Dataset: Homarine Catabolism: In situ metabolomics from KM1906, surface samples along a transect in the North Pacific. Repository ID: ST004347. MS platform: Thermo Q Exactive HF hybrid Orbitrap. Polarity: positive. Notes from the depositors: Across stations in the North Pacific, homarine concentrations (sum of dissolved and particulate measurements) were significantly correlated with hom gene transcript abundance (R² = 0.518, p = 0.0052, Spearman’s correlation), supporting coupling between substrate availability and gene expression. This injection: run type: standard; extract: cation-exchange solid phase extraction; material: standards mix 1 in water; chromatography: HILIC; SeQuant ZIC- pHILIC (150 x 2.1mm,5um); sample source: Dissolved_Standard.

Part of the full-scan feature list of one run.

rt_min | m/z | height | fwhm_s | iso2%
14.77 | 317.041 | 5.6e4 | 11 | -
14.77 | 275.979 | 5.4e4 | 13 | -
14.77 | 234.962 | 3.7e4 | 13 | -
14.77 | 84.058 | 2.0e4 | 28 | -
14.77 | 102.055 | 1.8e4 | 77 | -
14.77 | 108.081 | 1.7e4 | 15 | -
14.78 | 414.986 | 8.4e4 | 10 | -
14.78 | 436.968 | 4.1e4 | 10 | -
14.78 | 174.998 | 3.0e4 | 12 | -
14.78 | 281.984 | 2.1e4 | 25 | -
14.80 | 297.961 | 4.2e4 | 18 | -
14.80 | 156.987 | 2.1e4 | 15 | -
14.82 | 196.980 | 4.2e4 | 13 | -
14.82 | 170.154 | 1.7e4 | 36 | -
14.83 | 574.905 | 2.5e4 | 14 | -
14.83 | 302.944 | 2.4e4 | 15 | -
14.83 | 414.935 | 2.3e4 | 9 | -
14.86 | 184.181 | 4.5e4 | 168 | -
14.86 | 400.148 | 3.0e4 | 30 | -
14.88 | 100.040 | 1.9e4 | 75 | -
14.91 | 143.154 | 3.4e4 | 80 | -
14.92 | 335.979 | 2.7e4 | 45 | -
14.94 | 158.165 | 3.5e4 | 312 | -
14.94 | 457.880 | 2.2e4 | 12 | -
14.94 | 149.117 | 1.7e4 | 28 | -
14.99 | 378.863 | 1.7e4 | 23 | -
15.02 | 294.952 | 6.4e4 | 90 | -
15.02 | 305.001 | 2.3e4 | 34 | -
15.02 | 153.077 | 1.8e4 | 105 | -
15.04 | 96.958 | 6.0e4 | 20 | -
15.04 | 402.885 | 3.3e4 | 16 | -
15.04 | 315.921 | 1.8e4 | 24 | -
15.04 | 106.972 | 1.7e4 | 25 | -
15.04 | 140.126 | 1.7e4 | 181 | -
15.05 | 313.996 | 3.8e4 | 125 | -
15.05 | 417.050 | 1.7e4 | 23 | -
15.07 | 242.907 | 1.9e4 | 26 | -
15.07 | 296.918 | 1.8e4 | 31 | -
15.08 | 275.928 | 2.0e4 | 45 | -
15.11 | 213.077 | 1.7e4 | 34 | -
15.13 | 112.062 | 1.0e5 | 17 | -
15.15 | 202.934 | 1.7e4 | 25 | -
15.16 | 70.041 | 1.8e4 | 17 | -
15.19 | 77.039 | 4.0e4 | 76 | -
15.19 | 124.051 | 2.7e4 | 10 | -
15.19 | 447.347 | 1.8e4 | 35 | -
15.19 | 188.128 | 1.7e4 | 36 | -
15.21 | 370.983 | 1.7e4 | 42 | -
15.24 | 124.041 | 3.0e4 | 32 | -
15.26 | 313.035 | 2.0e4 | 15 | -
15.26 | 315.972 | 1.9e4 | 12 | -
15.27 | 215.016 | 1.0e5 | 12 | -
15.27 | 278.012 | 2.3e4 | 16 | -
15.27 | 252.972 | 1.9e4 | 13 | -
15.27 | 369.135 | 1.7e4 | 53 | -
15.29 | 261.121 | 2.3e4 | 78 | -
15.29 | 429.026 | 1.8e4 | 7 | -
15.29 | 451.008 | 1.8e4 | 10 | -
15.29 | 418.950 | 1.7e4 | 11 | -
15.32 | 129.077 | 5.2e4 | 177 | -
15.32 | 280.962 | 4.4e4 | 16 | -
15.32 | 293.990 | 3.6e4 | 14 | -
15.32 | 467.119 | 2.5e4 | 9 | -
15.33 | 358.202 | 1.7e4 | 23 | -
15.35 | 250.051 | 2.4e4 | 107 | -
15.35 | 200.968 | 1.7e4 | 66 | -
15.37 | 186.953 | 2.9e4 | 51 | -
15.37 | 178.986 | 2.3e4 | 82 | -
15.45 | 193.002 | 2.2e4 | 66 | -
15.45 | 195.122 | 1.9e4 | 50 | -
15.49 | 207.018 | 2.7e4 | 52 | -
15.49 | 362.929 | 2.1e4 | 44 | -
15.51 | 156.991 | 2.4e4 | 74 | -
15.51 | 214.984 | 2.1e4 | 60 | -
15.52 | 478.866 | 4.0e4 | 145 | -
15.52 | 141.139 | 2.8e4 | 168 | -
15.55 | 208.935 | 2.8e4 | 78 | -
15.55 | 438.843 | 1.7e4 | 40 | -
15.59 | 318.028 | 1.7e4 | 9 | -
15.60 | 139.988 | 2.7e4 | 50 | -
15.65 | 251.985 | 2.3e4 | 113 | -
15.66 | 391.961 | 8.4e4 | 174 | -
15.66 | 218.988 | 4.4e4 | 13 | -
15.68 | 296.918 | 1.7e4 | 41 | -
15.68 | 333.056 | 1.6e4 | 41 | -
15.70 | 211.097 | 1.9e4 | 34 | -
15.71 | 120.056 | 4.4e4 | 21 | -
15.71 | 96.056 | 4.3e4 | 23 | -
15.71 | 261.144 | 2.1e4 | 76 | -
15.71 | 106.066 | 2.0e4 | 29 | -
15.73 | 136.062 | 5.0e4 | 165 | -
15.73 | 85.052 | 3.3e4 | 13 | -
15.73 | 124.041 | 2.4e4 | 12 | -
15.73 | 390.965 | 2.3e4 | 32 | -
15.73 | 240.970 | 2.0e4 | 15 | -
15.73 | 456.883 | 1.9e4 | 83 | -
15.73 | 241.004 | 1.8e4 | 73 | -
15.73 | 600.850 | 1.7e4 | 18 | -
15.73 | 304.249 | 1.7e4 | 46 | -
15.73 | 144.081 | 1.7e4 | 20 | -
15.73 | 473.898 | 1.7e4 | 67 | -
15.73 | 135.067 | 1.7e4 | 42 | -
15.73 | 108.081 | 1.7e4 | 40 | -
15.73 | 111.040 | 1.6e4 | 5 | -
15.74 | 125.082 | 1.7e4 | 15 | -
15.76 | 212.165 | 1.7e4 | 123 | -
15.78 | 398.913 | 2.3e4 | 46 | -
15.78 | 482.837 | 2.0e4 | 35 | -
15.78 | 116.053 | 1.7e4 | 8 | -
15.79 | 116.107 | 7.9e4 | 236 | -
15.79 | 148.112 | 2.1e4 | 34 | -
15.79 | 228.105 | 1.7e4 | 23 | -
15.79 | 435.951 | 1.7e4 | 34 | -
15.82 | 93.041 | 2.3e4 | 106 | -
15.82 | 128.093 | 1.8e4 | 102 | -
15.82 | 166.050 | 1.7e4 | 175 | -
15.84 | 208.128 | 2.1e4 | 12 | -
15.85 | 87.067 | 1.8e4 | 59 | -
15.87 | 474.894 | 5.6e4 | 173 | -
15.87 | 77.039 | 5.2e4 | 26 | -
15.87 | 129.077 | 5.1e4 | 37 | -
15.87 | 312.113 | 3.2e4 | 34 | -
15.87 | 124.051 | 2.9e4 | 46 | -
15.87 | 113.046 | 2.0e4 | 9 | -
15.87 | 198.149 | 1.7e4 | 31 | -
15.87 | 265.177 | 1.6e4 | 28 | -
15.89 | 334.090 | 1.9e4 | 51 | -
15.89 | 127.087 | 1.9e4 | 85 | -
15.92 | 322.910 | 7.6e4 | 169 | -
15.92 | 124.041 | 2.9e4 | 16 | -
15.92 | 475.894 | 2.0e4 | 88 | -
15.92 | 151.097 | 1.9e4 | 57 | -
15.92 | 97.065 | 1.7e4 | 38 | -
15.92 | 211.075 | 1.7e4 | 18 | -
15.92 | 362.929 | 1.7e4 | 10 | -
15.93 | 146.081 | 5.7e4 | 29 | -
15.93 | 457.880 | 2.2e4 | 59 | -
15.95 | 105.034 | 2.2e4 | 69 | -
15.95 | 280.984 | 1.9e4 | 35 | -
15.96 | 269.163 | 9.2e4 | 21 | -
15.96 | 469.939 | 3.6e4 | 81 | -
15.98 | 247.064 | 3.8e4 | 20 | -
15.98 | 134.064 | 2.6e4 | 22 | -
15.98 | 227.236 | 2.0e4 | 49 | -
15.98 | 101.060 | 1.9e4 | 73 | -
15.98 | 107.086 | 1.8e4 | 63 | -
15.98 | 178.123 | 1.7e4 | 6 | -
15.99 | 97.077 | 7.5e4 | 56 | -
15.99 | 134.094 | 2.7e4 | 22 | -
15.99 | 82.066 | 2.2e4 | 50 | -
15.99 | 110.061 | 1.7e4 | 19 | -
15.99 | 264.063 | 1.7e4 | 18 | -
16.01 | 217.054 | 5.0e4 | 27 | -
16.01 | 283.026 | 2.2e4 | 20 | -
16.01 | 98.061 | 2.2e4 | 20 | -
16.01 | 242.081 | 2.1e4 | 28 | -
16.01 | 71.069 | 1.8e4 | 35 | -
16.01 | 128.107 | 1.7e4 | 68 | -
16.03 | 135.085 | 8.0e4 | 18 | -
16.03 | 207.098 | 3.4e4 | 23 | -
16.03 | 398.913 | 1.9e4 | 97 | -
16.04 | 413.052 | 1.7e4 | 7 | -
16.06 | 124.041 | 2.8e4 | 22 | -
16.06 | 190.050 | 2.7e4 | 42 | -
16.06 | 367.041 | 2.0e4 | 27 | -
16.06 | 313.036 | 1.9e4 | 29 | -
16.06 | 155.107 | 1.8e4 | 36 | -
16.06 | 179.064 | 1.8e4 | 73 | -
16.10 | 300.928 | 1.8e4 | 42 | -
16.12 | 229.054 | 2.2e4 | 33 | -
16.12 | 252.063 | 2.1e4 | 21 | -
16.12 | 113.060 | 1.7e4 | 19 | -
16.16 | 384.403 | 1.7e4 | 57 | -
16.16 | 159.065 | 1.7e4 | 12 | -
16.18 | 399.891 | 5.5e4 | 141 | -
16.18 | 456.883 | 1.7e4 | 33 | -
16.18 | 89.060 | 1.7e4 | 73 | -
16.18 | 381.881 | 1.7e4 | 34 | -
16.18 | 123.117 | 1.7e4 | 63 | -
16.21 | 420.332 | 2.1e4 | 192 | -
16.21 | 91.051 | 1.7e4 | 135 | -
16.23 | 395.920 | 3.6e4 | 111 | -
16.23 | 130.958 | 1.7e4 | 14 | -
16.24 | 77.039 | 4.3e4 | 11 | -
16.27 | 126.066 | 1.8e4 | 89 | -
16.27 | 600.849 | 1.8e4 | 36 | -
16.27 | 438.843 | 1.7e4 | 19 | -
16.30 | 362.929 | 2.2e4 | 8 | -
16.30 | 323.910 | 1.9e4 | 47 | -
16.30 | 107.086 | 1.9e4 | 48 | -
16.30 | 60.058 | 1.7e4 | 17 | -
16.32 | 397.916 | 3.1e4 | 57 | -
16.34 | 475.894 | 2.4e4 | 23 | -
16.40 | 318.939 | 3.8e4 | 20 | -
16.41 | 107.061 | 2.2e4 | 10 | -
16.41 | 417.050 | 1.8e4 | 61 | -
16.43 | 97.040 | 6.7e4 | 17 | -
16.43 | 129.077 | 5.0e4 | 10 | -
16.43 | 96.056 | 4.8e4 | 11 | -
16.43 | 120.056 | 3.6e4 | 20 | -
